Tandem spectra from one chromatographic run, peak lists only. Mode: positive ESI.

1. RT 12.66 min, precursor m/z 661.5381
<pre>
- 97.074 / 22.8
- 124.088 / 17.2
- 143.079 / 17.7
- 161.080 / 18.0
- 171.119 / 16.7
- 248.223 / 22.0
- 264.267 / 35.7
- 278.282 / 17.0
- 286.308 / 21.3
- 495.575 / 20.8
- 599.490 / 16.7
- 601.519 / 28.6
- 603.519 / 17.2
- 658.607 / 30.9
- 659.526 / 33.4
- 659.605 / 17.5
- 659.642 / 30.6
- 661.538 / 100.0
</pre>

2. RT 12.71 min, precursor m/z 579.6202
<pre>
- 107.087 / 24.6
- 208.891 / 24.3
- 254.278 / 28.6
- 256.260 / 65.8
- 282.307 / 30.2
- 284.290 / 24.6
- 296.332 / 26.9
- 298.306 / 81.1
- 298.339 / 22.3
- 311.288 / 48.2
- 492.578 / 24.3
- 520.580 / 100.0
- 521.583 / 38.2
- 523.601 / 25.2
- 576.549 / 27.2
- 576.598 / 47.9
- 577.450 / 26.2
- 577.555 / 22.6
</pre>

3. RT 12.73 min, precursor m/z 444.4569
<pre>
- 137.138 / 11.8
- 163.148 / 9.9
- 165.142 / 9.9
- 175.100 / 12.8
- 201.115 / 9.3
- 209.078 / 13.0
- 223.094 / 11.6
- 232.112 / 12.6
- 252.949 / 13.0
- 253.044 / 12.0
- 257.025 / 14.6
- 267.114 / 12.0
- 269.074 / 13.6
- 361.286 / 9.7
- 401.259 / 10.7
- 406.172 / 9.7
- 442.301 / 10.1
- 444.454 / 100.0
</pre>

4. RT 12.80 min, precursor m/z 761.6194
<pre>
- 104.108 / 3.2
- 123.087 / 3.5
- 178.986 / 3.1
- 184.070 / 100.0
- 185.073 / 2.9
- 241.021 / 3.8
- 243.109 / 3.2
- 306.320 / 3.1
- 439.393 / 3.1
- 494.564 / 10.2
- 495.567 / 6.5
- 511.551 / 3.4
- 544.582 / 3.0
- 758.574 / 3.9
- 759.606 / 10.3
- 759.678 / 8.5
- 759.899 / 3.3
- 761.618 / 23.4
</pre>

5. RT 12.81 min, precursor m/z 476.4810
<pre>
- 97.075 / 16.4
- 108.020 / 14.6
- 151.148 / 14.4
- 166.093 / 11.4
- 194.198 / 13.9
- 221.159 / 15.5
- 235.202 / 15.8
- 242.945 / 13.2
- 252.292 / 11.0
- 280.298 / 14.4
- 379.190 / 14.2
- 389.306 / 10.7
- 415.312 / 11.0
- 429.280 / 11.6
- 429.378 / 11.2
- 439.347 / 12.1
- 474.396 / 24.9
- 476.483 / 100.0
</pre>

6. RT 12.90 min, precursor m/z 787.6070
<pre>
- 109.099 / 12.2
- 124.084 / 9.9
- 125.000 / 12.4
- 165.111 / 10.4
- 166.096 / 10.2
- 184.071 / 100.0
- 185.073 / 18.4
- 186.079 / 10.2
- 216.124 / 14.0
- 247.253 / 12.5
- 411.103 / 10.2
- 494.573 / 23.3
- 495.567 / 14.0
- 510.570 / 10.6
- 672.648 / 9.5
- 729.608 / 10.4
- 785.660 / 12.0
- 787.619 / 20.1
</pre>

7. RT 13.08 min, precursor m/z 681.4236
<pre>
- 133.080 / 8.2
- 144.072 / 8.8
- 149.023 / 8.6
- 149.129 / 8.6
- 152.089 / 7.9
- 175.098 / 7.9
- 177.113 / 7.9
- 190.164 / 9.2
- 203.193 / 9.2
- 293.300 / 10.3
- 294.944 / 7.9
- 345.158 / 13.3
- 381.138 / 22.5
- 475.252 / 8.4
- 494.564 / 11.0
- 617.508 / 12.0
- 679.596 / 9.5
- 681.424 / 100.0
</pre>

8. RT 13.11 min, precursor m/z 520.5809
<pre>
- 116.068 / 6.8
- 140.145 / 8.6
- 146.081 / 6.7
- 207.087 / 7.5
- 249.135 / 7.2
- 254.276 / 20.6
- 264.263 / 8.5
- 268.298 / 21.6
- 270.317 / 8.1
- 271.318 / 6.9
- 272.292 / 6.8
- 286.308 / 12.0
- 306.091 / 7.8
- 307.327 / 8.1
- 478.494 / 6.8
- 478.537 / 6.8
- 518.571 / 9.1
- 520.581 / 100.0
</pre>

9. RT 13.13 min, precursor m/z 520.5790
<pre>
- 109.099 / 15.1
- 124.042 / 11.6
- 124.086 / 14.0
- 178.945 / 12.7
- 198.857 / 13.1
- 206.895 / 11.6
- 208.893 / 22.8
- 244.158 / 12.0
- 266.253 / 11.4
- 282.281 / 12.9
- 282.316 / 14.0
- 325.813 / 11.6
- 420.224 / 12.0
- 434.331 / 16.6
- 451.197 / 12.7
- 477.828 / 12.9
- 504.493 / 12.5
- 520.580 / 100.0
</pre>

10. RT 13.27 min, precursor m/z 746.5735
<pre>
- 109.099 / 3.4
- 124.999 / 3.0
- 127.005 / 3.1
- 168.074 / 3.7
- 184.071 / 100.0
- 186.077 / 3.3
- 261.217 / 3.5
- 308.289 / 4.3
- 337.275 / 4.4
- 338.848 / 3.7
- 340.706 / 3.2
- 494.351 / 3.4
- 603.531 / 17.3
- 604.540 / 7.0
- 605.546 / 30.1
- 605.727 / 3.6
- 606.555 / 9.7
- 709.382 / 3.9
</pre>

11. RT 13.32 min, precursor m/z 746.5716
<pre>
- 133.105 / 7.2
- 136.117 / 5.4
- 153.124 / 5.2
- 161.133 / 7.1
- 184.071 / 100.0
- 185.076 / 10.7
- 186.076 / 5.7
- 308.289 / 6.0
- 319.259 / 5.1
- 341.294 / 6.3
- 366.135 / 6.2
- 399.258 / 5.3
- 482.325 / 8.0
- 603.534 / 20.3
- 604.530 / 16.4
- 605.550 / 47.9
- 606.554 / 16.9
- 607.536 / 7.2
</pre>

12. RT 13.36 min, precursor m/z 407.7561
<pre>
- 124.999 / 19.5
- 163.013 / 29.1
- 181.034 / 17.3
- 184.071 / 77.5
- 205.209 / 16.4
- 254.038 / 15.6
- 264.269 / 21.0
- 277.157 / 15.4
- 296.198 / 20.0
- 313.202 / 41.6
- 314.200 / 18.5
- 331.215 / 35.4
- 333.145 / 17.7
- 335.164 / 100.0
- 337.177 / 52.8
- 341.229 / 23.1
- 355.190 / 35.1
- 359.242 / 20.0
</pre>

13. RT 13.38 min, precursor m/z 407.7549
<pre>
- 163.013 / 35.6
- 184.071 / 98.6
- 214.917 / 31.7
- 247.105 / 28.1
- 285.171 / 26.6
- 295.191 / 69.4
- 312.027 / 27.7
- 323.095 / 28.1
- 331.211 / 39.6
- 333.148 / 39.6
- 335.167 / 45.7
- 336.167 / 100.0
- 337.180 / 42.5
- 338.176 / 38.1
- 347.184 / 31.3
- 353.181 / 48.2
- 355.193 / 62.9
- 359.256 / 26.3
</pre>

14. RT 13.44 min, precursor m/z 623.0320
<pre>
- 237.130 / 39.6
- 271.905 / 48.9
- 291.885 / 37.4
- 351.916 / 46.0
- 360.258 / 42.4
- 365.141 / 41.0
- 379.961 / 43.9
- 381.314 / 53.2
- 430.789 / 55.4
- 433.847 / 41.0
- 439.306 / 43.9
- 461.137 / 39.6
- 469.930 / 42.4
- 486.283 / 41.7
- 523.222 / 46.0
- 533.187 / 40.3
- 540.001 / 48.9
- 623.037 / 100.0
</pre>

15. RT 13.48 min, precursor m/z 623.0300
<pre>
- 284.059 / 24.6
- 302.997 / 26.8
- 342.923 / 25.9
- 357.739 / 25.0
- 400.259 / 25.0
- 406.051 / 24.6
- 407.118 / 32.0
- 408.462 / 25.9
- 411.925 / 25.9
- 413.840 / 26.8
- 415.970 / 28.5
- 419.997 / 31.6
- 429.927 / 26.3
- 454.795 / 37.7
- 474.865 / 34.2
- 539.997 / 71.9
- 552.931 / 25.4
- 623.033 / 100.0
</pre>

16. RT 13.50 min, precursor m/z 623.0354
<pre>
- 112.013 / 26.3
- 136.064 / 18.2
- 209.112 / 25.9
- 336.970 / 20.8
- 398.980 / 23.0
- 399.933 / 17.9
- 403.216 / 21.9
- 411.848 / 21.9
- 427.848 / 18.6
- 461.039 / 19.0
- 478.020 / 22.6
- 478.320 / 20.8
- 495.289 / 20.4
- 506.210 / 19.7
- 540.002 / 48.5
- 558.016 / 20.8
- 559.029 / 24.8
- 623.029 / 100.0
</pre>

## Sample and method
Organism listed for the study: Homo sapiens
Mass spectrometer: maXis
This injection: dose: pH 8.5
Title: WinCF pH Experiment Dec 2015
